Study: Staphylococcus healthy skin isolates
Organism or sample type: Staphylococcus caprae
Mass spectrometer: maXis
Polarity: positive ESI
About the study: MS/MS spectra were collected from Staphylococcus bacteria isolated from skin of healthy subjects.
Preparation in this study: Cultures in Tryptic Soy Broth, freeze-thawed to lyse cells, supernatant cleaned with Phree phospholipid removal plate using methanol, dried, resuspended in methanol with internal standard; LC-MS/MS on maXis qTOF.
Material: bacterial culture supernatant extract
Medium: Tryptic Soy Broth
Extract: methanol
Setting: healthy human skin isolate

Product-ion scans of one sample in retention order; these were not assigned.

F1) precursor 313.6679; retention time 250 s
116.0719: 0.393
117.0755: 0.120
123.0980: 0.033
161.0551: 0.052
178.0569: 0.117
183.1553: 0.039
188.0445: 0.057
200.1626: 0.084
205.0745: 0.065
206.0538: 0.184
211.1442: 0.034
217.0708: 0.052
238.0944: 0.036
273.0280: 0.032
273.1325: 1.000
274.1360: 0.134
277.2042: 0.064
295.2015: 0.050
295.2294: 0.047
296.2325: 0.036
301.1243: 0.223
302.1260: 0.061

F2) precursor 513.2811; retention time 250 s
116.0712: 0.673
120.0826: 0.212
129.0929: 0.189
160.1143: 0.178
171.1409: 0.215
177.1009: 0.182
195.1457: 0.333
199.1100: 0.239
212.1067: 0.178
217.1318: 0.202
225.1241: 0.178
229.1539: 0.266
230.1159: 0.256
245.1116: 1.000
246.1206: 0.344
253.0974: 0.178
255.1058: 0.192
287.1385: 0.199
334.1218: 0.168
365.2221: 0.232
389.2274: 0.178
455.2697: 0.232

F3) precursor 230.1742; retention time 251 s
86.0985: 0.183
99.0813: 0.402
132.0557: 0.061
132.1043: 1.000
133.0835: 0.078
133.1073: 0.124
151.0370: 0.044
159.0913: 0.080
172.1385: 0.051
181.1026: 0.167
183.0887: 0.067
184.1698: 0.204
185.1709: 0.053
188.1085: 0.037
191.1472: 0.086
202.0512: 0.076
212.1143: 0.113
212.1609: 0.139
213.1655: 0.071
215.0895: 0.046
230.1712: 0.675

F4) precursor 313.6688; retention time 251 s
116.0690: 0.926
117.0778: 0.247
132.1071: 0.226
173.1074: 0.358
178.0616: 0.420
183.1431: 0.214
186.1229: 0.247
194.0988: 0.239
195.1408: 0.448
200.1547: 0.247
205.0634: 0.214
206.0612: 0.230
207.0583: 0.210
213.0653: 0.268
273.0980: 0.321
273.1303: 1.000
274.1308: 0.720
277.2175: 0.473
299.1211: 0.268
300.0752: 0.226
301.1262: 0.732
302.1365: 0.469

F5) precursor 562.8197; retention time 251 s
118.0801: 0.285
171.1413: 0.380
199.1038: 0.243
200.1495: 0.380
215.1150: 0.193
215.1402: 0.255
217.1257: 0.234
227.1037: 0.234
229.1116: 0.211
229.1507: 0.561
242.1438: 0.279
244.1309: 0.261
245.1124: 0.252
257.0938: 0.202
316.1317: 0.255
326.1965: 0.267
342.1806: 0.196
344.1726: 1.000
360.1942: 0.220
392.6712: 0.240
455.2625: 0.208
486.2932: 0.208

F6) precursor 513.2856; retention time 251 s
116.0737: 0.638
148.0602: 0.302
165.8719: 0.276
168.0573: 0.178
171.1481: 0.216
174.0683: 0.165
175.1497: 0.178
177.1123: 0.203
182.0892: 0.168
187.1015: 0.171
199.1427: 0.194
203.0750: 0.175
215.1338: 0.184
229.1117: 0.213
229.1463: 0.559
245.1112: 1.000
297.2342: 0.209
300.1910: 0.168
301.1346: 0.184
342.1993: 0.171
379.1522: 0.184
425.2252: 0.181

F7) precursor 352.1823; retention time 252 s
173.1245: 0.233
179.0431: 0.091
179.1168: 0.344
180.1201: 0.093
219.0715: 0.137
220.0957: 0.148
222.1557: 0.140
235.0519: 0.161
235.1085: 1.000
236.0842: 0.122
236.1636: 0.132
237.1010: 0.049
245.0653: 0.083
251.1221: 0.093
260.1439: 0.130
263.1449: 0.137
264.0883: 0.052
284.0753: 0.127
313.2087: 0.117
352.1835: 0.500

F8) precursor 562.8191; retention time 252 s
118.0810: 0.200
143.1539: 0.125
171.1493: 0.567
175.1098: 0.129
181.0470: 0.177
191.1152: 0.171
199.1456: 0.529
209.0940: 0.181
217.1316: 0.229
221.0909: 0.131
227.1095: 0.173
229.1568: 0.183
230.1530: 0.227
237.1220: 0.127
245.1326: 0.154
284.1279: 0.152
344.1782: 1.000
345.1879: 0.154
377.1679: 0.125
405.2122: 0.140
455.2609: 0.265
473.2606: 0.133

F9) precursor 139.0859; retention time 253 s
108.0706: 0.126
109.0712: 0.175
121.0769: 0.241
122.0731: 0.157
139.0888: 1.000

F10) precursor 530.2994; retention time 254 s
133.0843: 0.182
183.1302: 0.185
215.1438: 0.226
229.0928: 0.192
229.1529: 1.000
230.1521: 0.421
235.1235: 0.195
244.1286: 0.349
245.0999: 0.188
245.1303: 0.253
288.1348: 0.178
289.0738: 0.250
296.1607: 0.212
304.1238: 0.216
309.1824: 0.182
313.0778: 0.233
318.1979: 0.229
371.1838: 0.188
398.1684: 0.301
494.7808: 0.199
513.2664: 0.250
530.3004: 0.959

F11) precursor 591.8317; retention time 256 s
86.0967: 0.209
104.0556: 0.163
120.0806: 1.000
121.0896: 0.148
129.1028: 0.398
147.1142: 0.240
206.1034: 0.164
229.1156: 0.141
230.1098: 0.132
233.1629: 0.129
242.1795: 0.130
258.1758: 0.139
263.0988: 0.401
275.2092: 0.499
289.0978: 0.246
307.1086: 0.253
376.1824: 0.681
392.2057: 0.132
420.1990: 0.206
461.2750: 0.226
489.2700: 0.126
591.8253: 0.577

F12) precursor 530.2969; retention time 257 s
116.0718: 0.202
120.0834: 0.100
123.0714: 0.082
155.0657: 0.106
166.0693: 0.099
176.0629: 0.096
207.1165: 0.120
213.0787: 0.086
215.1322: 0.143
226.1086: 0.088
229.0647: 0.085
229.1540: 1.000
239.1103: 0.082
240.0617: 0.097
243.1453: 0.108
264.1541: 0.232
272.1395: 0.103
303.0827: 0.086
376.2328: 0.083
414.2102: 0.094
528.1102: 0.114
530.2944: 0.392

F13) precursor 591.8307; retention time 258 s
116.0716: 0.658
119.8609: 0.181
120.0833: 1.000
121.0668: 0.189
197.1606: 0.189
211.1429: 0.181
229.1501: 0.339
233.1336: 0.272
233.1682: 0.211
249.1256: 0.308
258.1816: 0.289
263.0949: 0.342
263.1407: 0.225
275.2015: 0.444
289.1023: 0.192
307.1095: 0.533
326.2103: 0.206
376.1788: 0.755
420.1937: 0.467
461.2718: 0.217
573.2943: 0.206
591.8236: 0.622

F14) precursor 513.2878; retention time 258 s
89.0628: 0.231
116.0710: 0.508
131.0702: 0.158
146.0583: 0.164
160.1016: 0.158
175.1294: 0.147
178.0484: 0.161
200.1603: 0.156
213.1193: 0.192
229.1124: 0.150
229.1591: 0.181
245.1182: 1.000
255.1171: 0.203
265.0952: 0.139
301.1698: 0.142
302.1960: 0.142
304.0997: 0.161
342.1752: 0.161
359.2181: 0.139
384.2385: 0.211
455.2778: 0.144
462.1540: 0.194

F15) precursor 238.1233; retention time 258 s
133.0884: 0.054
162.0681: 0.042
163.0753: 0.124
164.0765: 0.043
179.0775: 0.039
183.1171: 0.053
191.0605: 0.030
193.1549: 0.041
220.1112: 0.031
238.1239: 1.000

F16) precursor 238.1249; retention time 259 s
163.0752: 0.082
172.1185: 0.061
188.1158: 0.104
192.1262: 0.094
204.1026: 0.082
219.1675: 0.108
234.0259: 0.094
238.1276: 1.000

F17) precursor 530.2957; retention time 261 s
127.0868: 0.132
155.0819: 0.114
170.1242: 0.128
172.0775: 0.148
200.0748: 0.148
202.1195: 0.140
227.1063: 0.232
229.1532: 1.000
230.1465: 0.140
267.1208: 0.138
271.1506: 0.385
272.1049: 0.261
284.1558: 0.188
299.1426: 0.529
300.1432: 0.238
341.2131: 0.114
358.1187: 0.204
359.1251: 0.138
366.2267: 0.130
380.1522: 0.128
528.2715: 0.148
530.2961: 0.515

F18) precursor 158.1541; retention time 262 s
102.0874: 0.055
158.1526: 1.000

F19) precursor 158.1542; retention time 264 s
102.0940: 0.113
158.1545: 1.000

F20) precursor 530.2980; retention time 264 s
91.0563: 0.282
155.0878: 0.198
169.0656: 0.198
197.1281: 0.225
212.0835: 0.195
217.1445: 0.248
224.1264: 0.179
225.1334: 0.183
229.1501: 1.000
231.1490: 0.195
235.0941: 0.187
261.1552: 0.187
274.1687: 0.206
311.1307: 0.202
325.2228: 0.206
327.1216: 0.183
348.1830: 0.179
365.1782: 0.198
376.2152: 0.198
473.2606: 0.233
511.2417: 0.191
530.2975: 0.290

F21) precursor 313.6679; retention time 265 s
108.0539: 0.077
116.0710: 1.000
120.0884: 0.064
160.0467: 0.084
175.0738: 0.062
175.1459: 0.052
183.1538: 0.092
188.0475: 0.141
203.0564: 0.060
205.0735: 0.104
206.0635: 0.121
211.1213: 0.074
211.1466: 0.066
225.1071: 0.070
231.1237: 0.080
252.0145: 0.062
273.1354: 0.624
279.2141: 0.060
295.2175: 0.080
297.2431: 0.061
301.1302: 0.160
302.1252: 0.079

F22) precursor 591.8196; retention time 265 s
101.0750: 0.130
116.0738: 0.259
120.0825: 0.149
166.0881: 0.138
204.0986: 0.142
228.1059: 0.115
229.1586: 0.342
230.1245: 0.195
230.1638: 0.172
245.1127: 1.000
263.0924: 0.115
283.0292: 0.113
356.1231: 0.155
356.1800: 0.130
383.2292: 0.115
392.1330: 0.151
423.1519: 0.113
455.2748: 0.119
456.2806: 0.113
551.2833: 0.136
583.8133: 0.138
591.8269: 0.132

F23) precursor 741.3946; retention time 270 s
120.0801: 0.689
183.1518: 0.461
201.1229: 0.242
229.1165: 0.347
229.1523: 0.307
230.1168: 0.208
233.1672: 0.263
235.0916: 0.305
257.1945: 0.410
263.0953: 0.204
271.2122: 0.214
279.1201: 0.236
299.2118: 0.291
307.1101: 1.000
308.1138: 0.218
376.1835: 0.939
392.1975: 0.279
420.1921: 0.614
421.2074: 0.222
446.2577: 0.497
489.2684: 0.244
574.3488: 0.675

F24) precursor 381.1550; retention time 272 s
105.0331: 0.447
116.0696: 0.082
120.0837: 0.107
169.0962: 0.085
171.1008: 0.078
185.0771: 0.135
229.1528: 0.147
231.1042: 0.085
235.0564: 0.122
245.0923: 0.082
268.1674: 0.084
273.1218: 0.171
295.1089: 0.073
313.2325: 0.095
321.0908: 0.120
331.2169: 0.127
341.1932: 0.093
344.1146: 0.084
348.1833: 0.176
364.2177: 0.075
367.6759: 0.100
381.1538: 1.000

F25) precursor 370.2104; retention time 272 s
86.0947: 0.079
104.0541: 0.048
132.1018: 0.048
160.0501: 0.096
161.0480: 0.045
178.0598: 0.104
183.1496: 0.166
184.1492: 0.106
188.0461: 0.048
189.0469: 0.052
206.0545: 0.105
207.0397: 0.048
211.1401: 0.057
229.1542: 1.000
230.1105: 0.047
230.1545: 0.105
239.0828: 0.054
273.1322: 0.455
274.1345: 0.220
301.0464: 0.043
301.1265: 0.265
302.1363: 0.203

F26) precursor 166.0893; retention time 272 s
120.0470: 0.297
123.0390: 0.337
137.1103: 0.362
148.0797: 0.267
166.0864: 1.000

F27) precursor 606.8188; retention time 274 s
86.0974: 0.103
88.0419: 0.127
129.0992: 0.109
133.0642: 0.116
136.0745: 0.141
175.1128: 0.103
213.0894: 0.336
217.1369: 0.180
230.1145: 1.000
275.1074: 0.121
284.1397: 0.119
312.9925: 0.114
337.2216: 0.225
365.1754: 0.118
365.2134: 0.243
411.1931: 0.099
472.2426: 0.101
497.2633: 0.103
577.2870: 0.122
594.3179: 0.147
604.2573: 0.098
605.2601: 0.147

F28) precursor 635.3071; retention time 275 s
84.0443: 0.110
116.0669: 0.380
147.0826: 0.083
206.0875: 0.082
229.1583: 0.098
230.1116: 0.099
233.1202: 0.094
233.1696: 0.080
244.1218: 0.101
248.0691: 0.117
261.1467: 0.128
338.1149: 0.091
357.1840: 1.000
358.1819: 0.214
376.1908: 0.134
392.1665: 0.099
440.1663: 0.093
492.2476: 0.222
492.2838: 0.120
520.2211: 0.427
521.2505: 0.203
569.2333: 0.080

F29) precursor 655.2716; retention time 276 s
147.0879: 0.058
183.1067: 0.054
217.1240: 0.069
229.1569: 0.067
244.0811: 0.080
244.1206: 0.114
245.1101: 0.059
245.1318: 0.083
251.0985: 0.058
263.1366: 0.095
309.2025: 0.066
349.2297: 0.061
381.2982: 0.064
420.1965: 0.058
440.2490: 0.077
478.2636: 0.058
479.2349: 0.071
538.2385: 0.060
596.2579: 0.226
598.2573: 0.061
615.9187: 0.084
655.2761: 1.000

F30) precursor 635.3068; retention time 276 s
177.0953: 0.215
220.1081: 0.218
223.1102: 0.163
233.1281: 0.355
245.1127: 0.163
249.1241: 0.166
261.1260: 0.160
262.1913: 0.166
289.1591: 0.199
302.0692: 0.153
314.1707: 0.176
349.1732: 0.160
357.1771: 0.563
360.2141: 0.160
364.2585: 0.156
492.2615: 0.280
493.2434: 0.208
520.2455: 1.000
521.1714: 0.153
521.2062: 0.186
615.3593: 0.160
624.3063: 0.163

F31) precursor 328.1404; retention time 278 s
98.9862: 0.226
101.0728: 0.230
102.0547: 0.240
123.1142: 0.184
130.0304: 0.170
185.1703: 0.159
211.1385: 0.198
212.1298: 0.166
219.0862: 0.251
232.0928: 0.184
238.1153: 0.276
244.1299: 1.000
246.1328: 0.163
257.1187: 0.247
271.1512: 0.159
285.2748: 0.156
286.2808: 0.184
290.1608: 0.163
297.1432: 0.177
298.1237: 0.184
303.1095: 0.272
310.2206: 0.177

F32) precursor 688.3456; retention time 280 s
167.0891: 0.133
184.1292: 0.103
184.1504: 0.104
211.1461: 0.192
227.1060: 0.125
229.1562: 0.131
236.0617: 0.099
240.0555: 0.123
242.0919: 0.126
268.0726: 0.136
272.1260: 0.116
288.1199: 0.108
326.2148: 0.426
335.1494: 1.000
336.1456: 0.099
345.1973: 0.131
363.1297: 0.305
363.1605: 0.115
460.1854: 0.153
573.2703: 0.310
574.2884: 0.113
576.3051: 0.120

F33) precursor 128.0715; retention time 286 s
86.9559: 0.204
100.0761: 0.134
115.8589: 0.191
128.0713: 1.000

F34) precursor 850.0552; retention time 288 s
180.0565: 0.074
246.8951: 0.078
261.9516: 0.087
288.1360: 0.106
326.1039: 0.084
327.0543: 0.091
359.9504: 0.117
414.9282: 0.082
424.9912: 0.082
440.2443: 0.075
543.9300: 0.078
563.9633: 0.160
583.9724: 0.082
617.0329: 0.091
651.2808: 0.083
675.9691: 0.115
765.9683: 0.076
807.8737: 0.080
808.0007: 1.000
808.9981: 0.134
809.9954: 0.078
850.0450: 0.366

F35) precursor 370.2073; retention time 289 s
132.0998: 0.133
178.0691: 0.120
187.1060: 0.189
188.0433: 0.288
188.0742: 0.179
189.9535: 0.140
194.1153: 0.138
205.0434: 0.110
214.9934: 0.122
229.1122: 0.135
229.1533: 0.877
259.1173: 0.151
273.1347: 1.000
274.1331: 0.148
275.1288: 0.199
297.1841: 0.202
299.0897: 0.138
300.1862: 0.161
301.1289: 0.444
307.0711: 0.122
329.0204: 0.133
330.0342: 0.133

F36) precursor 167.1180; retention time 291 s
84.9610: 0.268
125.9886: 0.230
139.1241: 0.157
143.9945: 0.196
162.0015: 0.140
167.1195: 1.000

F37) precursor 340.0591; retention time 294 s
114.0153: 0.275
144.0445: 0.223
185.1148: 0.053
193.0531: 0.068
211.1437: 0.158
213.1642: 0.181
225.1635: 0.189
231.1008: 0.140
231.9650: 0.219
237.9596: 0.189
244.0447: 0.200
244.1411: 0.204
246.0784: 0.136
257.2108: 0.060
267.1436: 0.147
275.0693: 0.200
286.1356: 0.158
313.1856: 0.132
318.0693: 0.049
340.0579: 1.000

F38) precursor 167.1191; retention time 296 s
120.0753: 0.252
151.0911: 0.071
167.1178: 1.000

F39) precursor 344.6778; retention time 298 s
86.0942: 0.243
116.0715: 0.757
121.0809: 0.160
175.0626: 0.083
183.1499: 0.277
203.1069: 0.143
206.1358: 0.107
211.1457: 0.130
223.1089: 0.210
231.1272: 0.223
235.2085: 0.157
250.0592: 0.207
268.0595: 0.327
268.0878: 0.253
269.0598: 0.200
285.0870: 0.217
293.1035: 0.160
321.0630: 0.203
324.1666: 0.107
327.1078: 0.113
335.1448: 1.000
335.3409: 0.143

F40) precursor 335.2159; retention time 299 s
136.0689: 0.093
143.1207: 0.089
165.0549: 0.248
171.0972: 0.079
171.1114: 0.100
182.0840: 1.000
183.0794: 0.194
230.1564: 0.091
244.1301: 0.156
259.1386: 0.107
278.1419: 0.075
290.1964: 0.107
290.2239: 0.054
331.1270: 0.047

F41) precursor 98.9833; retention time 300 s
98.9838: 1.000
99.2045: 0.049

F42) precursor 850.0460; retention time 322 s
136.0758: 0.069
155.9862: 0.108
163.0540: 0.075
177.9828: 0.090
197.1273: 0.084
227.9318: 0.085
262.9089: 0.099
328.9552: 0.075
360.9274: 0.070
362.7797: 0.075
373.8832: 0.064
451.9400: 0.080
470.9710: 0.077
563.9693: 0.121
572.0358: 0.085
675.9722: 0.166
750.3444: 0.087
807.9144: 0.116
808.0048: 1.000
808.9349: 0.069
809.0110: 0.198
850.0453: 0.216

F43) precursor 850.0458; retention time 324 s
177.0443: 0.062
246.1971: 0.054
262.8722: 0.062
277.1772: 0.048
291.1171: 0.053
299.9301: 0.066
319.9340: 0.045
324.9130: 0.044
333.1111: 0.053
391.9450: 0.046
426.6639: 0.044
462.0177: 0.051
543.9528: 0.062
563.9583: 0.068
566.9498: 0.057
675.9694: 0.113
808.0003: 1.000
808.9692: 0.106
809.0062: 0.181
820.2531: 0.049
834.4249: 0.048
850.0358: 0.376

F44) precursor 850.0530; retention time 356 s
204.0636: 0.062
245.9337: 0.064
247.9188: 0.085
263.0653: 0.060
282.1185: 0.060
317.9384: 0.060
331.1832: 0.058
340.9277: 0.084
343.9316: 0.062
386.8526: 0.066
425.8257: 0.059
565.9625: 0.059
639.8846: 0.060
643.2913: 0.067
675.9790: 0.231
688.1135: 0.079
695.9910: 0.089
807.3195: 0.061
807.9977: 1.000
808.9899: 0.118
810.0001: 0.067
815.0502: 0.061

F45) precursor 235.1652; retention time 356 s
179.0860: 0.117
211.0239: 0.239
235.1679: 1.000

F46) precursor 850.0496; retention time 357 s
155.9782: 0.070
228.9118: 0.059
229.1489: 0.055
274.0791: 0.054
345.9390: 0.067
346.2071: 0.056
359.9135: 0.066
428.1715: 0.054
429.9248: 0.059
451.9604: 0.074
495.9365: 0.058
543.9291: 0.056
561.2134: 0.053
563.9745: 0.106
564.9588: 0.066
573.2322: 0.071
675.9980: 0.104
807.8978: 0.119
808.0008: 1.000
809.0106: 0.096
847.8261: 0.062
850.0612: 0.167

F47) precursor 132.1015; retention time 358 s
86.0952: 0.498
132.1005: 1.000

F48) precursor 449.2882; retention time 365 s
148.9844: 0.871
164.9246: 0.685
216.0552: 0.556
228.8654: 0.760
247.0954: 0.945
318.8396: 0.852
332.1879: 0.556
335.1441: 0.722
337.1333: 0.704
337.1597: 0.741
370.8612: 0.852
389.0835: 0.667
413.3116: 0.852
433.1829: 0.556
439.8452: 0.593
447.2687: 1.000

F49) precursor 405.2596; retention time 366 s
220.9444: 0.060
241.0267: 0.149
259.0494: 0.075
322.1096: 0.140
328.8850: 0.102
335.0311: 0.158
336.1554: 0.191
365.0091: 0.104
398.1261: 0.122
400.3819: 0.039
405.2639: 1.000

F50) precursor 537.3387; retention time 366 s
194.1609: 0.097
211.1483: 0.061
215.1377: 0.082
227.1234: 0.091
245.9242: 0.084
326.2576: 0.095
361.3170: 0.099
423.2759: 0.088
437.2896: 0.041
501.0793: 0.054
537.3384: 1.000

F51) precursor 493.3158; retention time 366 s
121.0653: 0.130
170.0883: 0.062
200.8764: 0.110
217.0754: 0.074
219.1172: 0.070
229.1526: 0.100
235.0323: 0.084
239.1412: 0.128
259.8840: 0.054
261.0823: 0.074
306.1076: 0.056
317.1691: 0.044
318.1912: 0.048
342.0405: 0.074
348.9040: 0.058
352.1136: 0.068
378.1560: 0.064
428.2690: 0.078
471.3351: 0.056
475.1488: 0.092
491.2328: 0.076
493.3153: 1.000

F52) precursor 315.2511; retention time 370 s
80.9491: 0.066
169.1746: 0.125
171.0942: 0.151
177.1620: 0.116
181.1552: 0.044
190.0519: 0.119
217.1565: 0.204
269.2614: 0.122
279.2226: 0.160
280.2354: 0.179
287.0282: 0.107
291.0357: 0.166
296.2278: 0.110
297.2421: 0.135
315.2509: 1.000

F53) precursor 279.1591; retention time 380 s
82.9448: 0.138
84.9621: 0.156
120.0808: 0.193
130.0477: 0.254
149.0201: 1.000
150.0255: 0.376
205.0851: 0.434
206.0944: 0.144
220.1183: 0.101
221.0691: 0.101
243.1437: 0.141
251.2424: 0.083

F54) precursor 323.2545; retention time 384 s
201.8736: 0.105
219.1104: 0.122
283.8744: 0.141
305.1532: 0.174
321.2337: 0.161
323.2526: 1.000

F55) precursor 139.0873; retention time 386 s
110.0834: 0.097
139.0878: 1.000

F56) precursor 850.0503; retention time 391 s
245.9367: 0.076
247.9383: 0.090
258.9495: 0.057
267.9949: 0.059
288.0077: 0.066
288.8474: 0.061
317.9361: 0.083
319.9403: 0.061
329.9809: 0.066
337.9401: 0.079
359.2101: 0.086
431.9601: 0.057
543.9421: 0.065
563.9620: 0.071
617.2786: 0.057
655.2241: 0.095
675.9830: 0.112
807.9267: 0.075
808.0015: 1.000
808.9393: 0.086
808.9854: 0.121
850.0576: 0.268

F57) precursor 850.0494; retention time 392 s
175.9840: 0.083
247.9116: 0.082
318.9392: 0.055
319.9259: 0.093
340.9433: 0.072
371.9605: 0.080
439.9898: 0.059
452.2525: 0.054
460.9924: 0.063
463.8820: 0.057
472.8346: 0.072
524.9345: 0.074
550.7139: 0.064
655.9850: 0.060
676.0056: 0.087
807.8691: 0.067
808.0121: 1.000
808.0771: 0.078
808.9383: 0.084
808.9973: 0.116
809.9473: 0.063
850.0537: 0.262

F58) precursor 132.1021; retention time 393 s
86.0961: 0.126
132.1012: 1.000

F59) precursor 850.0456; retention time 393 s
150.0492: 0.093
209.9369: 0.124
238.9415: 0.119
264.9386: 0.090
348.9879: 0.105
356.8318: 0.110
374.7906: 0.088
400.9947: 0.090
401.9538: 0.098
419.9946: 0.108
431.9523: 0.156
451.9378: 0.081
523.9532: 0.110
552.2069: 0.086
563.9509: 0.112
564.0010: 0.081
604.9599: 0.134
656.9808: 0.083
675.9775: 0.188
807.9981: 1.000
809.0140: 0.161
850.0518: 0.337

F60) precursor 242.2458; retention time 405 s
99.1152: 0.080
215.0131: 0.053
223.2122: 0.066
226.1514: 0.062
242.2445: 1.000
